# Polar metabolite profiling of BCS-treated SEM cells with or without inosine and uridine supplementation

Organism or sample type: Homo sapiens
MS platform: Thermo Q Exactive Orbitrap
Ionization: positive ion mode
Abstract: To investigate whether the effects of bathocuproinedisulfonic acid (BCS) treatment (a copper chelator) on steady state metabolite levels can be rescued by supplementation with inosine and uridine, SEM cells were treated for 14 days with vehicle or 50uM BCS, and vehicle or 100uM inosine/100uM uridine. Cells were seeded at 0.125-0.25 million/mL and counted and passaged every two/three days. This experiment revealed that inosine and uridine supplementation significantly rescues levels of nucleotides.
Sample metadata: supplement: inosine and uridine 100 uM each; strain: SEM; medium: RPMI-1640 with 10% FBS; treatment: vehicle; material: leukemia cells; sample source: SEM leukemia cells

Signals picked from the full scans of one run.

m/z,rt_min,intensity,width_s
199.116,3.84,1.3e5,33
114.073,3.84,1.0e5,9
280.162,3.84,1.0e5,12
271.064,3.84,9.1e4,12
123.080,3.84,8.8e4,13
771.569,3.84,8.0e4,13
114.055,3.84,7.6e4,10
174.076,3.86,1.8e5,61
540.330,3.86,1.5e5,20
186.222,3.86,1.5e5,21
152.107,3.86,1.1e5,22
123.092,3.86,9.7e4,6
116.070,3.86,9.2e4,14
261.130,3.86,7.7e4,10
255.043,3.88,8.1e5,5
83.060,3.88,6.1e5,55
142.123,3.88,8.0e4,12
163.112,3.88,7.9e4,7
122.096,3.90,6.8e5,106
270.060,3.90,5.8e5,40
111.081,3.90,3.2e5,25
246.170,3.90,7.7e4,8
604.058,3.92,2.1e5,25
158.090,3.92,1.7e5,23
477.309,3.92,1.0e5,9
178.118,3.92,9.8e4,22
118.065,3.94,2.1e5,33
140.079,3.94,2.1e5,25
572.085,3.94,2.0e5,17
415.037,3.94,1.8e5,7
422.336,3.94,1.7e5,35
562.058,3.94,1.3e5,18
90.547,3.94,1.2e5,21
548.504,3.94,8.3e4,10
131.049,3.96,1.6e5,31
436.933,3.96,1.2e5,21
175.116,3.96,1.1e5,26
90.218,3.96,1.1e5,8
203.055,3.96,1.0e5,18
368.425,3.96,8.9e4,8
730.571,3.96,8.7e4,8
84.620,3.96,8.7e4,29
152.047,3.96,8.6e4,17
461.207,3.96,8.1e4,14
217.140,3.98,1.1e5,28
128.107,3.98,9.6e4,49
241.028,3.99,1.5e5,28
337.031,3.99,1.3e5,22
251.047,3.99,1.1e5,16
256.263,3.99,9.3e4,8
289.063,3.99,8.4e4,17
180.175,3.99,7.8e4,12
138.055,3.99,7.5e4,10
152.071,3.99,6.5e4,8
869.942,4.01,1.9e5,28
171.103,4.01,1.3e5,24
829.530,4.01,1.3e5,10
291.060,4.01,1.2e5,25
214.090,4.01,1.1e5,13
381.170,4.01,9.4e4,14
188.092,4.01,8.3e4,12
814.972,4.03,1.9e5,10
786.006,4.03,1.4e5,13
176.105,4.03,1.4e5,20
164.143,4.03,1.3e5,109
760.960,4.03,1.1e5,18
188.055,4.03,9.7e4,32
174.185,4.03,9.4e4,32
254.108,4.03,8.2e4,14
157.061,4.03,8.0e4,24
175.144,4.05,3.5e5,24
276.144,4.05,1.2e5,48
190.086,4.05,9.6e4,6
425.287,4.05,8.3e4,8
403.119,4.05,8.1e4,13
627.534,4.05,7.8e4,9
807.516,4.07,2.0e5,16
719.464,4.07,1.8e5,26
415.231,4.07,9.5e4,13
414.236,4.09,4.2e5,9
206.102,4.09,1.4e5,48
90.218,4.09,1.2e5,43
839.631,4.09,1.0e5,23
830.032,4.09,9.1e4,15
152.034,4.09,8.8e4,17
282.279,4.09,7.1e4,23
799.637,4.09,6.8e4,7
267.083,4.09,6.1e4,12
470.068,4.11,5.2e5,7
90.108,4.11,3.3e5,58
407.000,4.11,1.9e5,9
228.232,4.11,1.0e5,17
179.064,4.11,9.0e4,25
277.199,4.11,7.8e4,9
719.966,4.13,2.1e5,14
763.993,4.13,1.8e5,10
74.060,4.13,1.8e5,18
785.503,4.13,1.6e5,20
741.979,4.13,1.6e5,14
697.953,4.13,1.4e5,17
425.010,4.13,1.4e5,13
786.517,4.13,1.4e5,10
851.541,4.13,1.3e5,7
675.940,4.13,1.3e5,8
216.087,4.13,1.1e5,21
87.623,4.13,1.0e5,9
398.976,4.13,8.8e4,12
72.050,4.13,8.5e4,6
621.439,4.13,8.4e4,18
764.493,4.13,7.9e4,10
201.087,4.17,4.3e5,30
738.949,4.17,1.4e5,26
778.570,4.17,1.1e5,23
433.330,4.17,1.1e5,18
203.103,4.17,7.9e4,10
798.597,4.17,7.6e4,12
217.071,4.19,1.5e5,41
414.066,4.19,1.4e5,8
314.146,4.19,1.2e5,41
443.273,4.19,9.5e4,9
154.050,4.19,8.1e4,14
188.128,4.19,6.1e4,18
414.221,4.21,3.7e5,29
141.139,4.21,2.5e5,13
377.233,4.21,1.6e5,12
205.071,4.21,1.6e5,23
796.584,4.21,9.0e4,29
584.858,4.21,8.9e4,15
413.789,4.22,3.1e5,9
652.411,4.22,9.6e4,17
128.034,4.22,8.8e4,12
380.337,4.22,7.6e4,16
648.379,4.24,2.5e5,22
696.436,4.24,9.1e4,11
183.076,4.24,7.8e4,22
780.457,4.26,1.2e5,17
90.218,4.26,1.2e5,18
355.005,4.26,9.0e4,11
791.623,4.26,7.9e4,13
604.354,4.28,2.5e5,16
560.326,4.28,2.3e5,17
270.315,4.28,2.3e5,40
71.939,4.28,1.6e5,7
606.871,4.28,1.5e5,22
650.467,4.28,1.1e5,25
308.097,4.28,9.7e4,22
730.572,4.28,8.5e4,9
277.199,4.28,7.6e4,14
413.960,4.30,4.2e5,59
89.995,4.30,3.6e5,74
414.059,4.30,3.0e5,10
628.382,4.30,2.9e5,18
692.404,4.30,2.2e5,20
608.385,4.30,2.0e5,13
413.943,4.30,2.0e5,8
144.102,4.30,1.6e5,18
388.253,4.30,1.2e5,17
142.063,4.30,1.0e5,10
367.004,4.30,9.8e4,15
72.050,4.30,8.6e4,25
101.071,4.30,8.5e4,14
267.084,4.30,8.3e4,7
184.006,4.30,8.2e4,20
180.175,4.30,7.2e4,6
237.164,4.30,7.0e4,6
218.139,4.30,6.4e4,15
528.074,4.32,7.0e5,49
560.046,4.32,1.5e5,51
90.218,4.32,1.1e5,12
174.040,4.32,1.0e5,9
155.107,4.32,7.9e4,14
675.437,4.32,7.6e4,15
237.169,4.32,7.6e4,11
413.775,4.34,4.5e5,15
415.232,4.34,1.1e5,23
251.047,4.34,9.5e4,20
741.979,4.34,8.6e4,13
150.128,4.36,2.0e5,77
516.301,4.36,1.7e5,17
472.275,4.36,1.5e5,13
315.174,4.36,6.1e4,13
776.555,4.38,8.4e4,16
85.028,4.38,7.0e4,29
165.091,4.38,5.7e4,6
432.279,4.40,1.2e5,13
126.055,4.40,6.9e4,17
447.347,4.40,6.4e4,6
284.295,4.40,5.4e4,13
818.929,4.42,9.6e4,13
136.039,4.42,9.1e4,8
128.034,4.42,5.8e4,7
544.033,4.44,4.7e5,47
155.081,4.44,1.8e5,30
103.039,4.44,1.4e5,22
351.009,4.44,1.1e5,22
785.503,4.44,1.0e5,10
87.623,4.44,7.5e4,18
194.118,4.44,5.1e4,8
449.969,4.45,1.3e5,13
445.945,4.45,1.2e5,8
570.458,4.45,1.1e5,51
310.310,4.45,9.1e4,52
350.327,4.45,8.1e4,20
422.336,4.45,7.7e4,7
414.221,4.47,3.9e5,16
115.087,4.47,1.1e5,5
216.196,4.47,9.7e4,22
752.514,4.47,8.8e4,20
403.234,4.47,6.6e4,7
138.091,4.47,6.5e4,13
773.622,4.47,5.9e4,9
90.330,4.47,5.5e4,15
335.105,4.47,5.3e4,7
414.229,4.49,6.7e5,67
103.500,4.49,3.6e5,79
415.972,4.49,2.0e5,76
90.218,4.49,1.3e5,33
403.119,4.49,8.8e4,20
169.086,4.49,6.6e4,12
754.570,4.49,5.6e4,7
413.782,4.51,6.5e5,62
545.035,4.51,1.3e5,35
362.973,4.51,8.5e4,28
347.098,4.51,8.3e4,7
350.156,4.51,6.0e4,22
413.789,4.53,3.3e5,9
315.174,4.53,1.2e5,18
328.109,4.53,5.8e4,12
186.149,4.53,5.1e4,16
414.237,4.55,4.4e5,12
173.129,4.55,1.4e5,44
414.091,4.55,1.3e5,18
180.146,4.55,1.1e5,30
84.508,4.55,1.1e5,7
413.928,4.55,1.0e5,12
413.911,4.55,9.9e4,10
216.159,4.55,7.2e4,9
297.135,4.55,6.3e4,10
132.143,4.55,6.1e4,9
142.050,4.57,2.4e5,20
381.169,4.57,8.5e4,26
188.055,4.57,8.5e4,13
269.076,4.57,7.7e4,17
150.112,4.57,7.4e4,8
368.316,4.57,5.6e4,9
158.190,4.59,2.2e5,44
415.037,4.59,2.2e5,16
144.065,4.59,2.0e5,6
718.536,4.59,1.1e5,11
168.066,4.59,1.0e5,11
283.175,4.59,9.8e4,20
111.055,4.59,9.6e4,30
209.092,4.59,9.5e4,18
169.061,4.59,7.7e4,8
159.076,4.59,7.5e4,8
290.240,4.59,7.5e4,9
400.304,4.59,7.4e4,8
230.066,4.59,6.9e4,25
299.161,4.59,6.7e4,8
813.973,4.61,6.6e5,72
529.078,4.61,1.8e5,46
144.175,4.61,1.5e5,32
189.087,4.61,9.8e4,18
459.974,4.61,8.9e4,25
133.101,4.61,8.4e4,6
87.399,4.61,7.2e4,7
418.008,4.63,4.0e5,61
414.979,4.63,2.9e5,59
350.985,4.63,2.1e5,46
665.464,4.63,1.1e5,33
413.023,4.63,1.1e5,14
103.751,4.63,8.7e4,53
150.104,4.63,8.2e4,9
90.219,4.63,7.1e4,26
430.001,4.65,3.4e5,71
322.295,4.65,1.2e5,123
276.143,4.65,1.0e5,8
179.064,4.65,9.6e4,99
134.109,4.65,6.4e4,9
72.050,4.65,6.1e4,9
155.106,4.65,6.1e4,11
414.042,4.67,5.9e5,66
413.771,4.67,3.3e5,9
413.788,4.67,3.1e5,15
414.059,4.67,1.9e5,17
266.088,4.67,1.6e5,22
132.142,4.67,1.1e5,46
254.211,4.67,1.0e5,17
144.138,4.67,8.2e4,12
195.077,4.67,7.8e4,21
128.034,4.67,7.0e4,16
417.997,4.68,4.1e5,61
395.994,4.68,1.9e5,25
281.140,4.68,1.3e5,100
139.113,4.68,9.3e4,17
413.968,4.70,7.5e5,69
124.087,4.70,6.3e5,6
396.979,4.70,4.4e5,44
108.044,4.70,2.3e5,22
477.950,4.70,8.5e4,6
156.029,4.70,4.5e4,8
149.071,4.72,1.1e5,13
114.055,4.72,7.0e4,8
413.951,4.74,4.1e5,5
414.050,4.74,4.0e5,32
150.058,4.74,2.4e5,5
337.330,4.74,7.4e4,9
433.329,4.74,7.4e4,8
535.092,4.76,3.0e5,44
133.099,4.76,1.4e5,20
242.066,4.76,8.8e4,14
438.061,4.76,8.7e4,7
681.482,4.76,7.2e4,29
398.976,4.78,1.2e5,18
200.184,4.78,9.1e4,14
123.080,4.78,8.2e4,39
199.144,4.78,7.9e4,16
431.093,4.80,2.9e5,10
287.087,4.80,2.1e5,24
245.076,4.80,9.7e4,17
263.083,4.80,7.5e4,9
255.043,4.82,2.8e5,8
118.082,4.82,1.8e5,17
361.124,4.82,8.2e4,8
241.028,4.82,8.2e4,20
280.162,4.82,8.0e4,13
180.146,4.82,7.2e4,13
183.076,4.82,6.7e4,6
72.050,4.82,6.7e4,10
415.097,4.84,7.8e5,21
301.048,4.84,4.7e5,15
492.985,4.84,1.3e5,38
84.508,4.84,1.1e5,17
362.973,4.84,9.5e4,9
200.176,4.84,8.8e4,8
141.123,4.84,7.0e4,23
231.097,4.86,5.3e5,27
162.076,4.86,4.7e5,20
118.082,4.86,1.8e5,17
118.052,4.86,1.6e5,13
459.069,4.86,1.2e5,13
217.071,4.86,1.2e5,18
275.076,4.86,1.1e5,17
184.006,4.86,1.0e5,31
155.045,4.86,7.7e4,15
138.116,4.88,6.6e5,48
206.066,4.88,2.0e5,37
289.072,4.88,2.0e5,23
138.122,4.88,1.5e5,52
90.547,4.88,1.3e5,52
203.055,4.88,1.1e5,54
154.050,4.88,1.0e5,52
403.118,4.88,1.0e5,66
545.035,4.88,9.5e4,8
347.097,4.88,9.2e4,13
362.156,4.88,8.9e4,8
171.076,4.88,8.5e4,60
133.079,4.88,8.3e4,39
142.086,4.88,6.9e4,13
791.624,4.88,6.5e4,13
290.240,4.88,6.4e4,8
283.038,4.90,3.0e5,50
433.330,4.90,1.0e5,77
328.109,4.90,1.0e5,79
87.623,4.90,9.5e4,9
769.590,4.90,8.9e4,8
128.107,4.90,8.3e4,15
424.363,4.90,8.0e4,21
131.081,4.91,3.4e5,31
123.092,4.91,2.7e5,21
132.097,4.91,1.5e5,7
84.508,4.91,1.4e5,6
158.045,4.91,1.1e5,18
227.139,4.91,1.1e5,8
305.268,4.91,1.0e5,84
72.050,4.91,1.0e5,67
194.085,4.91,9.9e4,22
124.039,4.91,9.8e4,51
614.483,4.91,8.6e4,12
91.107,4.93,1.5e5,26
123.080,4.93,9.7e4,15
296.097,4.93,8.5e4,12
707.539,4.93,8.4e4,31
163.148,4.93,7.4e4,10
112.050,4.95,2.8e5,16
216.087,4.95,1.4e5,38
533.388,4.95,1.0e5,52
190.107,4.95,9.6e4,17
461.207,4.95,9.6e4,76
773.622,4.95,9.6e4,46
203.062,4.95,9.2e4,29
205.126,4.95,8.7e4,20
139.113,4.95,8.5e4,10
166.072,4.95,8.5e4,7
137.046,4.97,8.6e5,24
718.537,4.97,1.0e5,32
267.083,4.97,9.7e4,44
224.076,4.97,9.6e4,31
766.534,4.97,9.4e4,13
350.002,4.97,8.7e4,29
